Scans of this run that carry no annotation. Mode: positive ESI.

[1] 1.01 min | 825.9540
ProductMz  rel. int.
=====================
157.855    0.87
266.114    0.83
311.214    0.87
403.061    1.00
559.330    0.91
565.025    0.91
569.372    0.87
822.010    0.74
824.020    0.57

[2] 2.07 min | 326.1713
ProductMz  rel. int.
=====================
110.068    0.07
112.921    0.06
132.995    0.07
158.100    0.06
186.122    0.08
195.068    0.06
195.165    0.06
201.183    0.06
232.120    0.07
248.247    0.06
255.082    0.07
262.043    0.06
265.161    0.06
266.163    0.07
267.055    0.06
280.163    0.29
282.188    0.09
283.188    0.07
285.277    0.21
286.279    0.06
289.125    0.06
326.170    1.00

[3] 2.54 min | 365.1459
ProductMz  rel. int.
=====================
105.028    0.73
110.074    0.64
140.116    0.70
140.944    0.70
150.069    0.73
151.021    0.61
157.082    0.58
163.084    0.73
164.076    0.58
179.122    0.58
187.999    0.76
243.098    0.76
257.077    1.00
285.062    0.58
289.061    0.61
299.185    0.61
320.241    0.70
321.210    0.67
330.121    0.70
341.142    0.67
348.114    0.91
363.180    0.61

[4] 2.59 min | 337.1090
ProductMz  rel. int.
=====================
179.106    0.05
209.071    0.06
213.104    0.07
222.079    0.05
225.088    0.06
295.050    0.06
305.102    0.07
314.213    0.05
317.043    0.06
321.156    0.05
335.186    0.05
337.105    1.00

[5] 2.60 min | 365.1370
ProductMz  rel. int.
=====================
84.866     0.03
131.058    0.03
136.051    0.03
150.059    0.04
158.991    0.03
162.055    0.04
163.066    0.04
165.045    0.04
165.084    0.04
185.114    0.04
237.136    0.03
243.098    0.03
249.103    0.03
249.156    0.04
271.077    0.03
310.033    0.04
319.152    0.04
324.876    0.03
330.875    0.03
342.168    0.04
361.221    0.03
365.135    1.00

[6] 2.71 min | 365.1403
ProductMz  rel. int.
=====================
95.053     0.51
164.072    0.54
165.077    0.49
167.067    0.54
185.109    0.49
201.117    0.59
207.072    0.56
215.083    0.72
215.182    0.56
236.136    0.59
238.043    0.72
244.091    0.51
245.148    0.54
272.106    0.69
276.202    0.54
302.147    0.56
310.177    0.51
315.042    0.62
316.190    0.56
345.220    1.00
351.071    0.62
363.182    0.56

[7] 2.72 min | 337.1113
ProductMz  rel. int.
=====================
82.930     0.79
97.964     0.70
131.044    0.61
135.002    0.76
151.072    0.67
151.106    0.58
166.084    0.67
167.064    0.64
180.082    0.58
181.050    0.73
193.060    0.58
233.078    0.58
240.035    0.73
267.088    0.67
272.162    0.58
281.050    0.73
298.096    0.58
299.182    0.64
303.150    1.00
321.209    0.58
335.139    0.45
335.180    0.48

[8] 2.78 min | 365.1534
ProductMz  rel. int.
=====================
94.067     0.31
121.067    0.37
122.031    0.32
129.064    0.34
136.044    0.40
137.097    0.32
159.067    0.42
161.056    0.32
165.078    0.31
166.094    0.31
167.072    0.35
194.094    0.42
213.078    0.32
218.132    0.32
236.143    1.00
243.102    0.62
246.136    0.34
269.028    0.38
283.134    0.49
321.064    0.37
355.106    0.34
362.117    0.40

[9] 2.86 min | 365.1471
ProductMz  rel. int.
=====================
107.049    0.87
129.096    0.73
131.054    0.83
133.066    0.77
137.064    1.00
156.890    0.73
163.073    0.77
166.089    0.87
167.067    0.70
169.023    0.70
219.092    0.80
227.112    0.83
243.101    0.97
299.192    0.77
319.115    0.80
320.159    0.77
335.055    0.77
343.051    0.80
348.141    0.73
348.189    0.73
360.262    0.83
363.272    0.83

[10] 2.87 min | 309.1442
ProductMz  rel. int.
=====================
92.063     0.07
121.065    0.06
132.970    0.06
135.125    0.06
139.054    0.07
146.122    0.07
151.035    0.06
157.104    0.06
179.069    0.06
207.069    0.06
227.133    0.08
247.161    0.06
251.084    0.06
265.184    0.06
291.135    0.25
291.194    0.08
292.137    0.09
295.103    0.06
298.017    0.07
307.106    0.07
307.152    0.34
309.144    1.00

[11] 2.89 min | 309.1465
ProductMz  rel. int.
=====================
133.102    0.04
139.052    0.04
150.028    0.04
169.090    0.05
174.977    0.04
192.146    0.04
203.071    0.04
204.056    0.04
211.168    0.04
230.064    0.05
241.053    0.04
241.081    0.04
247.129    0.04
266.971    0.04
268.119    0.04
273.124    0.04
289.159    0.04
290.147    0.04
291.133    0.14
307.102    0.05
307.151    0.20
309.145    1.00

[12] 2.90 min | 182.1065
ProductMz  rel. int.
=====================
101.101    0.05
107.071    0.27
110.971    0.05
117.044    0.06
121.106    0.05
127.080    0.05
131.981    0.05
139.054    0.06
139.132    0.05
145.024    0.10
155.064    0.05
156.979    0.05
157.052    0.06
159.968    0.10
162.007    0.05
163.132    1.00
163.882    0.05
164.137    0.05
165.094    0.06
167.052    0.05
170.061    0.05
180.160    0.06

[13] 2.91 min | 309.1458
ProductMz  rel. int.
=====================
85.961     0.02
98.984     0.01
105.035    0.01
121.041    0.02
135.088    0.02
135.115    0.01
139.050    0.06
146.991    0.02
153.090    0.03
160.069    0.02
177.063    0.02
197.084    0.01
207.066    0.01
218.117    0.01
226.029    0.02
255.190    0.02
291.134    0.10
292.134    0.03
294.185    0.02
307.152    0.05
307.189    0.02
309.144    1.00

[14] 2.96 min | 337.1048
ProductMz  rel. int.
=====================
133.089    0.07
153.087    0.06
155.074    0.06
164.048    0.06
169.052    0.06
191.106    0.07
226.073    0.06
232.104    0.07
235.092    0.06
241.031    0.06
248.093    0.06
252.251    0.07
272.119    0.06
273.117    0.06
275.013    0.06
282.095    0.06
287.137    0.06
302.237    0.07
317.121    0.07
319.164    0.06
335.105    0.07
337.105    1.00

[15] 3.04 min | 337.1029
ProductMz  rel. int.
=====================
105.038    0.06
161.059    0.07
166.099    0.06
197.145    0.07
216.090    0.08
221.013    0.06
250.045    0.09
258.127    0.06
270.069    0.06
289.135    0.06
297.049    0.06
304.175    0.06
312.074    0.07
312.211    0.07
313.224    0.06
317.064    0.06
328.982    0.08
334.661    0.08
335.178    0.10
337.104    1.00

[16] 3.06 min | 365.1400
ProductMz  rel. int.
=====================
98.976     0.06
110.977    0.06
137.063    0.10
149.021    0.06
149.101    0.06
154.117    0.06
160.089    0.06
161.001    0.06
167.988    0.05
193.153    0.05
199.107    0.06
243.098    0.09
250.095    0.05
251.126    0.05
259.057    0.06
272.260    0.06
307.149    0.08
327.195    0.05
328.207    0.08
345.205    0.05
363.178    0.07
365.136    1.00

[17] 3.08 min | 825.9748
ProductMz  rel. int.
=====================
280.048    0.75
337.114    0.89
345.116    0.82
359.058    0.71
367.209    0.79
385.141    0.86
415.101    0.89
437.121    0.93
461.121    1.00
483.004    0.82
501.205    0.79
519.156    0.75
524.006    0.71
545.199    0.71
588.051    0.71
667.772    0.93
695.079    0.79
705.476    0.71
793.640    0.93
809.747    0.79
817.802    0.79
822.004    0.89

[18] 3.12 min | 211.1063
ProductMz  rel. int.
=====================
91.058     0.05
91.944     0.05
95.082     0.06
105.032    0.53
106.035    0.08
121.069    0.06
129.992    0.05
135.085    0.06
135.115    0.07
149.059    1.00
149.133    0.05
150.061    0.13
151.074    0.05
153.092    0.06
191.107    0.05
195.070    0.04
197.008    0.06
199.068    0.06
199.098    0.07
205.074    0.05

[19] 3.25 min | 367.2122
ProductMz  rel. int.
=====================
102.966    0.05
135.048    0.04
139.050    0.06
159.109    0.04
163.071    0.05
166.143    0.06
177.092    0.05
220.131    0.05
221.135    0.05
251.126    0.11
262.191    0.05
266.150    0.05
279.177    0.05
311.197    0.06
329.173    0.05
350.411    0.05
364.038    0.05
364.186    0.05
365.135    1.00
365.184    0.09
365.299    0.06
367.212    0.29

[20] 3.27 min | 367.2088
ProductMz  rel. int.
=====================
97.100     0.05
105.034    0.04
135.101    0.05
156.074    0.05
163.079    0.04
165.035    0.04
235.144    0.05
243.095    0.05
243.123    0.05
249.115    0.04
251.058    0.04
251.123    0.07
252.130    0.08
253.016    0.05
299.884    0.06
307.183    0.05
309.168    0.05
336.056    0.04
365.134    1.00
365.189    0.13
365.232    0.05
367.206    0.25

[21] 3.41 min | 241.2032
ProductMz  rel. int.
=====================
100.011    0.06
105.035    0.06
111.044    0.12
123.084    0.06
123.114    0.09
124.114    0.06
147.114    0.07
153.129    0.06
173.114    0.06
175.010    0.06
179.099    0.06
183.096    0.06
183.174    0.06
187.016    0.06
201.113    0.09
209.152    0.15
210.108    0.07
221.096    0.06
223.094    0.11
223.201    0.11
225.109    0.06
241.202    1.00

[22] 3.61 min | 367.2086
ProductMz  rel. int.
=====================
112.972    0.06
125.055    0.07
141.114    0.07
147.047    0.04
151.116    0.05
156.074    0.04
179.072    0.05
207.069    0.04
211.135    0.04
217.091    0.04
221.108    0.04
226.115    0.05
267.159    0.07
293.149    0.06
327.212    0.05
346.103    0.04
347.132    0.04
348.093    0.04
349.208    0.05
365.136    1.00
365.192    0.22
367.207    0.10

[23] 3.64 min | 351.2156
ProductMz  rel. int.
=====================
101.058    0.06
105.071    0.04
121.097    0.05
145.098    0.05
147.119    0.06
184.104    0.05
188.067    0.05
195.106    0.05
207.095    0.06
211.134    0.05
227.097    0.04
230.212    0.04
268.161    0.05
272.106    0.06
288.058    0.06
290.161    0.05
301.163    0.05
316.162    0.05
327.095    0.05
336.188    0.04
349.195    0.20
351.214    1.00

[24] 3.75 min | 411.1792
ProductMz  rel. int.
=====================
105.034    0.11
127.989    0.07
132.109    0.07
163.107    0.08
180.122    0.07
191.070    0.10
195.090    0.08
199.151    0.07
211.034    0.07
217.083    1.00
218.084    0.16
227.166    0.07
234.096    0.07
235.104    0.07
239.174    0.09
241.090    0.09
303.150    0.09
315.162    0.08
327.102    0.08
341.175    0.08
379.186    0.08
409.252    0.11

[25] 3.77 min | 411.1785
ProductMz  rel. int.
=====================
91.051     0.09
105.035    0.13
107.969    0.09
175.119    0.08
181.068    0.09
203.103    0.09
214.075    0.07
217.083    1.00
218.084    0.17
249.090    0.07
253.149    0.09
282.125    0.10
293.183    0.08
294.147    0.07
343.040    0.07
347.247    0.09
362.200    0.08
364.095    0.07
365.291    0.08
367.114    0.07
409.214    0.11
409.261    0.11

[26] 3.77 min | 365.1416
ProductMz  rel. int.
=====================
95.050     0.44
105.034    0.51
120.075    0.60
123.076    0.56
133.103    0.49
141.015    0.63
167.070    0.53
177.129    0.47
179.019    0.53
181.047    0.58
212.075    0.51
215.182    0.65
216.145    0.47
261.184    0.49
266.098    0.60
268.129    0.49
309.179    0.47
327.725    0.47
333.709    0.65
363.178    1.00
363.211    0.67
363.244    0.53

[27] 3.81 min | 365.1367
ProductMz  rel. int.
=====================
111.082    0.06
117.006    0.06
118.047    0.06
197.117    0.06
223.076    0.06
243.094    0.09
244.082    0.06
250.186    0.06
251.106    0.05
257.163    0.05
263.067    0.06
277.190    0.07
284.139    0.06
289.179    0.05
299.188    0.05
318.110    0.08
319.181    0.07
323.130    0.05
339.686    0.06
363.183    0.08
363.210    0.09
365.135    1.00

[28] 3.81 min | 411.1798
ProductMz  rel. int.
=====================
99.081     0.05
107.083    0.10
125.059    0.06
156.079    0.06
193.120    0.05
211.138    0.07
217.082    1.00
218.088    0.15
223.070    0.05
250.114    0.07
253.190    0.06
291.116    0.05
291.147    0.07
293.210    0.06
300.966    0.07
308.250    0.05
315.159    0.06
322.144    0.05
329.220    0.07
350.095    0.05
355.117    0.06
377.206    0.07

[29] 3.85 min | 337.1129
ProductMz  rel. int.
=====================
116.061    0.46
130.065    0.44
169.119    0.42
176.072    0.46
177.074    0.49
214.081    0.42
218.111    0.53
221.129    0.39
223.082    0.37
226.085    0.37
244.026    0.37
250.098    0.39
287.164    0.49
290.180    0.49
314.037    0.44
315.702    0.37
317.177    0.39
321.156    0.39
321.185    0.39
324.085    0.44
335.136    0.46
335.179    1.00

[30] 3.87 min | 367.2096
ProductMz  rel. int.
=====================
116.973    0.05
137.101    0.05
163.038    0.05
225.126    0.05
233.117    0.06
241.189    0.05
250.126    0.05
253.094    0.05
253.174    0.05
275.181    0.05
276.158    0.05
280.134    0.05
293.172    0.05
310.712    0.07
311.196    0.05
318.084    0.05
321.216    0.06
349.197    0.09
364.246    0.05
365.137    1.00
365.237    0.09
367.210    0.18

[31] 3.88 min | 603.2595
ProductMz  rel. int.
=====================
98.974     0.08
153.095    0.08
163.038    0.08
186.097    0.09
187.064    0.08
189.104    0.07
207.118    0.08
253.136    0.07
261.112    0.40
266.909    0.07
267.136    0.08
278.125    0.08
289.138    0.07
306.938    0.08
334.159    0.07
363.176    0.07
365.135    1.00
366.136    0.21
367.133    0.07
473.297    0.07
567.329    0.07
599.519    0.08

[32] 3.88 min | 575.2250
ProductMz  rel. int.
=====================
103.043    0.09
105.037    0.07
164.081    0.07
178.035    0.08
209.019    0.07
261.108    0.23
262.102    0.08
288.939    0.08
289.121    0.07
332.218    0.07
337.034    0.07
337.104    1.00
337.220    0.07
338.108    0.40
340.068    0.12
350.188    0.07
365.135    0.15
379.096    0.08
379.147    0.07
474.327    0.07
506.373    0.07
541.297    0.09

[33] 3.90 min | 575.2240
ProductMz  rel. int.
=====================
131.074    0.06
160.984    0.06
187.113    0.06
191.017    0.07
235.812    0.07
255.101    0.07
261.108    0.32
262.115    0.13
285.115    0.06
312.063    0.06
315.081    0.07
328.946    0.07
335.183    0.06
337.104    1.00
338.105    0.21
339.110    0.06
340.064    0.08
340.103    0.06
358.080    0.06
366.162    0.07
453.980    0.08
489.504    0.07

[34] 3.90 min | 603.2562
ProductMz  rel. int.
=====================
121.110    0.09
122.062    0.06
216.046    0.07
247.818    0.09
252.074    0.06
256.153    0.08
261.108    0.22
262.111    0.06
266.010    0.09
290.140    0.08
317.167    0.08
323.226    0.07
339.997    0.07
354.177    0.07
365.135    1.00
366.138    0.21
379.217    0.07
419.244    0.07
435.016    0.09
497.286    0.07
540.188    0.07
566.932    0.07

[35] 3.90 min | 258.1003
ProductMz  rel. int.
=====================
99.081     0.05
103.079    0.05
105.012    0.06
105.034    0.45
105.865    0.04
106.038    0.14
163.076    1.00
164.080    0.27
166.081    0.05
167.110    0.05
171.111    0.06
174.992    0.04
178.997    0.07
207.089    0.05
212.200    0.16
216.137    0.05
219.246    0.06
239.128    0.50
239.955    0.05
240.129    0.23
254.926    0.05
258.099    0.38

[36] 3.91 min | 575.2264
ProductMz  rel. int.
=====================
163.109    0.06
192.019    0.06
194.982    0.06
197.011    0.10
208.043    0.06
261.110    0.33
267.172    0.06
283.145    0.06
293.138    0.06
314.158    0.06
327.153    0.06
337.105    1.00
338.109    0.16
339.125    0.09
340.073    0.15
341.103    0.06
365.141    0.09
470.701    0.06
476.660    0.06
517.137    0.07
539.342    0.06
573.203    0.06

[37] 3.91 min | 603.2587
ProductMz  rel. int.
=====================
131.083    0.06
133.064    0.06
139.078    0.06
141.102    0.06
150.069    0.06
159.074    0.07
163.069    0.06
166.089    0.06
228.992    0.06
261.108    0.24
275.066    0.06
291.160    0.07
314.682    0.06
345.704    0.06
349.816    0.07
365.134    1.00
365.193    0.07
366.137    0.32
367.142    0.14
402.171    0.06
433.006    0.06
483.120    0.06

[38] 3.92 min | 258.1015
ProductMz  rel. int.
=====================
97.064     0.04
105.034    0.42
106.035    0.07
126.122    0.04
127.075    0.04
133.158    0.04
163.048    0.05
163.077    1.00
164.078    0.16
165.081    0.04
171.077    0.05
193.004    0.04
217.014    0.04
224.140    0.04
225.142    0.06
236.065    0.05
236.094    0.07
239.129    0.46
240.131    0.13
255.174    0.05
256.109    0.04
258.102    0.16

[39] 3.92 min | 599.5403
ProductMz  rel. int.
=====================
181.049    0.10
239.133    0.09
245.046    0.09
247.079    0.10
261.111    0.36
269.090    0.09
277.094    0.08
287.049    0.09
321.092    0.09
363.163    0.08
365.135    1.00
366.138    0.11
367.213    0.09
404.143    0.09
438.123    0.09
460.182    0.09
501.192    0.09
534.017    0.09
577.333    0.08
591.330    0.10
597.318    0.14
597.362    0.21

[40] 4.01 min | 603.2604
ProductMz  rel. int.
=====================
95.084     0.05
225.162    0.06
250.070    0.05
261.110    0.38
262.115    0.09
263.112    0.05
289.159    0.05
293.203    0.06
299.147    0.06
307.189    0.06
329.029    0.05
363.184    0.05
363.260    0.06
365.137    1.00
366.143    0.23
367.135    0.11
371.136    0.07
428.734    0.07
446.113    0.06
534.256    0.05
535.323    0.06
600.825    0.06

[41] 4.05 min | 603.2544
ProductMz  rel. int.
=====================
151.116    0.05
155.106    0.05
177.084    0.05
177.129    0.05
201.008    0.05
215.013    0.05
239.177    0.05
260.862    0.05
261.110    0.26
262.112    0.07
305.182    0.05
341.091    0.05
341.204    0.05
365.137    1.00
366.139    0.28
367.098    0.07
367.137    0.05
387.196    0.05
463.241    0.05
486.245    0.05
596.320    0.05
600.411    0.05

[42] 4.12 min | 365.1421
ProductMz  rel. int.
=====================
102.140    0.74
114.069    0.81
133.103    0.78
139.115    0.89
147.119    0.85
153.055    0.93
153.080    0.81
180.111    0.89
186.092    0.70
201.124    0.70
209.157    0.89
247.129    0.85
253.050    0.78
261.164    0.70
305.001    0.74
312.218    0.85
327.199    0.74
330.184    0.81
349.236    0.78
354.143    0.85
363.179    0.78
363.260    1.00

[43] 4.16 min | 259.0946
ProductMz  rel. int.
=====================
105.036    0.64
125.092    0.70
141.123    0.76
171.116    0.70
175.145    0.61
217.035    0.67
217.167    0.67
223.046    0.70
223.174    0.61
239.109    0.58
240.069    1.00
240.177    0.67
245.069    0.55
257.098    0.61

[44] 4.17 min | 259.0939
ProductMz  rel. int.
=====================
105.028    0.17
117.087    0.12
120.080    0.12
123.083    0.12
128.063    0.12
135.083    0.14
145.122    0.14
189.088    0.12
194.066    0.12
194.166    0.12
195.209    0.12
208.255    0.12
212.919    0.12
223.129    0.14
228.108    0.14
232.135    0.13
241.136    0.12
245.084    0.13
248.109    0.12
257.112    0.13
257.256    0.13
259.092    1.00

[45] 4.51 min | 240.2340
ProductMz  rel. int.
=====================
103.053    0.04
105.032    0.08
110.072    0.05
128.063    0.04
138.090    0.05
153.154    0.04
162.179    0.05
163.074    0.41
164.082    0.05
165.014    0.04
167.098    0.06
172.113    0.04
198.101    0.04
200.130    0.05
205.189    0.04
223.171    0.05
223.208    0.04
240.232    1.00

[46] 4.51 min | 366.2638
ProductMz  rel. int.
=====================
145.074    0.46
147.114    0.44
148.073    0.50
161.059    0.44
185.095    0.42
195.101    0.42
205.131    0.44
226.100    0.44
243.098    0.62
244.096    0.46
254.298    0.52
264.216    0.46
303.191    0.48
307.267    0.73
310.177    0.46
320.188    0.54
324.919    0.48
331.168    0.48
348.254    1.00
358.268    0.50
359.240    0.48
364.258    0.79

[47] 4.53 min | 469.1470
ProductMz  rel. int.
=====================
121.064    0.06
123.079    0.07
125.097    0.06
207.135    0.06
265.164    0.07
291.133    0.06
301.218    0.06
302.026    0.07
309.130    0.06
314.185    0.08
321.227    0.06
339.246    0.09
343.102    0.07
381.260    0.06
417.243    0.07
449.281    0.07
451.266    0.06
452.316    0.07
461.219    0.06
466.216    0.07
467.305    0.11
469.146    1.00

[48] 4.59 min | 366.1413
ProductMz  rel. int.
=====================
110.072    0.42
117.092    0.19
139.959    0.20
156.066    0.23
156.083    0.26
157.122    0.22
165.071    0.22
207.040    0.19
210.087    0.21
216.072    0.17
217.090    0.21
237.142    0.16
302.752    0.18
302.945    0.19
307.266    0.17
317.145    0.18
329.191    0.19
337.896    0.18
349.214    0.18
364.220    0.19
364.259    0.55
366.139    1.00

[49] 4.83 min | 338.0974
ProductMz  rel. int.
=====================
94.075     0.68
105.073    0.71
109.102    0.74
178.997    0.68
209.045    0.65
233.163    0.81
242.850    0.65
248.914    0.65
296.830    0.74
303.236    0.68
313.146    0.84
318.145    0.68
319.187    1.00
319.235    0.94
321.199    0.74
335.186    0.74
335.237    0.68
335.685    0.94
336.167    0.81
336.206    0.94
336.244    0.74
336.308    0.84

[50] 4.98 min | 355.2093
ProductMz  rel. int.
=====================
139.076    0.11
141.026    0.08
145.002    0.08
171.158    0.09
189.052    0.07
196.013    0.12
201.163    0.08
204.116    0.09
215.106    0.08
233.197    0.08
239.207    0.10
241.884    0.07
263.074    0.09
273.219    0.07
278.878    0.07
298.158    0.10
304.203    0.05
315.191    0.08
326.150    0.07
335.277    0.07
353.196    0.07
355.208    1.00

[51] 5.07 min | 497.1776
ProductMz  rel. int.
=====================
105.069    0.07
147.122    0.08
183.139    0.07
193.060    0.07
211.118    0.08
224.084    0.08
246.021    0.07
257.150    0.08
258.063    0.07
258.191    0.09
261.117    0.14
277.091    0.07
307.089    0.08
364.099    0.07
371.102    0.07
423.186    0.07
437.221    0.08
443.274    0.08
482.237    0.08
494.245    0.10
494.280    0.07
497.178    1.00

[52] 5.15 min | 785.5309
ProductMz  rel. int.
=====================
211.205    0.02
268.264    1.00
269.266    0.21
270.271    0.02
371.326    0.66
372.330    0.21
373.334    0.02

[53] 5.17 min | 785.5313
ProductMz  rel. int.
=====================
119.086    0.04
195.146    0.03
211.204    0.03
215.094    0.03
268.263    1.00
269.265    0.08
318.299    0.08
328.189    0.03
329.195    0.04
367.198    0.04
371.326    0.48
372.330    0.12
373.342    0.08
387.110    0.03
396.200    0.04
437.188    0.05
440.194    0.04
454.154    0.03
516.143    0.04
546.328    0.04
741.192    0.03
782.331    0.04

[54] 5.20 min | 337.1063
ProductMz  rel. int.
=====================
111.090    0.05
151.079    0.04
155.107    0.04
159.119    0.04
165.055    0.05
169.160    0.05
177.000    0.06
191.040    0.05
195.071    0.04
195.101    0.04
202.135    0.04
231.088    0.04
235.135    0.05
247.120    0.04
251.100    0.06
269.146    0.05
317.214    0.05
319.197    0.04
334.778    0.05
335.160    0.04
335.217    0.33
337.104    1.00

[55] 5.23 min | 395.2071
ProductMz  rel. int.
=====================
101.064    0.05
101.934    0.06
105.034    0.43
106.035    0.11
112.050    0.11
116.044    0.06
129.056    0.17
145.026    0.05
159.077    0.05
177.091    1.00
178.093    0.15
201.111    0.19
201.138    0.07
227.127    0.08
229.135    0.06
249.038    0.06
260.067    0.06
273.170    0.18
285.176    0.06
343.121    0.06
346.218    0.06
378.315    0.06

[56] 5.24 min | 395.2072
ProductMz  rel. int.
=====================
97.072     0.06
101.062    0.05
105.033    0.27
106.033    0.10
111.046    0.12
123.043    0.06
149.062    0.10
163.109    0.06
165.076    0.06
165.976    0.06
171.004    0.07
177.091    1.00
178.095    0.16
201.111    0.12
245.142    0.06
273.168    0.30
287.161    0.06
331.302    0.06
353.141    0.06
354.151    0.07
365.166    0.06
377.196    0.09

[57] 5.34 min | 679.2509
ProductMz  rel. int.
=====================
168.984    0.07
215.133    0.08
259.157    0.07
285.172    0.11
286.191    0.05
287.191    0.05
321.189    0.08
323.201    0.06
336.089    0.05
337.104    0.60
338.108    0.18
365.135    1.00
365.186    0.12
366.135    0.20
367.135    0.06
417.268    0.05
479.294    0.05
497.300    0.05
506.754    0.05
618.876    0.05
645.320    0.07
679.251    0.08

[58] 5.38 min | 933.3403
ProductMz  rel. int.
=====================
149.059    0.10
160.991    0.07
179.000    0.06
197.012    0.05
249.043    0.14
267.053    0.15
285.064    0.06
327.055    0.08
345.062    0.07
371.079    0.32
372.080    0.06
389.088    0.12
451.036    0.25
452.037    0.05
469.047    0.33
470.050    0.08
471.047    0.05
619.223    1.00
620.228    0.37
621.224    0.14
637.233    0.05
933.335    0.09

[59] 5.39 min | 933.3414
ProductMz  rel. int.
=====================
149.058    0.07
249.043    0.16
267.054    0.17
309.043    0.07
327.051    0.12
332.301    0.07
337.094    0.09
345.061    0.11
371.080    0.23
372.080    0.11
389.090    0.24
451.037    0.36
452.033    0.06
453.026    0.08
469.046    0.26
470.051    0.13
471.043    0.10
619.221    1.00
620.225    0.30
621.224    0.11
637.243    0.09
933.341    0.12

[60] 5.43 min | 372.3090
ProductMz  rel. int.
=====================
105.036    0.09
144.101    0.09
149.059    0.06
173.129    0.05
193.126    0.04
197.100    0.06
201.166    0.05
207.138    0.06
217.137    0.05
217.161    0.05
250.108    0.06
262.187    0.04
268.261    0.10
269.267    0.06
313.239    0.12
314.260    0.04
323.280    0.05
329.130    0.05
333.215    0.04
354.252    0.04
372.309    1.00

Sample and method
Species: Homo sapiens
MS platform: maXis
Study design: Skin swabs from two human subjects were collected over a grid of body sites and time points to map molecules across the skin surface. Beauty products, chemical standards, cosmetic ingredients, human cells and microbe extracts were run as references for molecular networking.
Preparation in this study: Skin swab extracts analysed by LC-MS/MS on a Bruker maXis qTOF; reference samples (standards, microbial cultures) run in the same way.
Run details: material: skin swab
Data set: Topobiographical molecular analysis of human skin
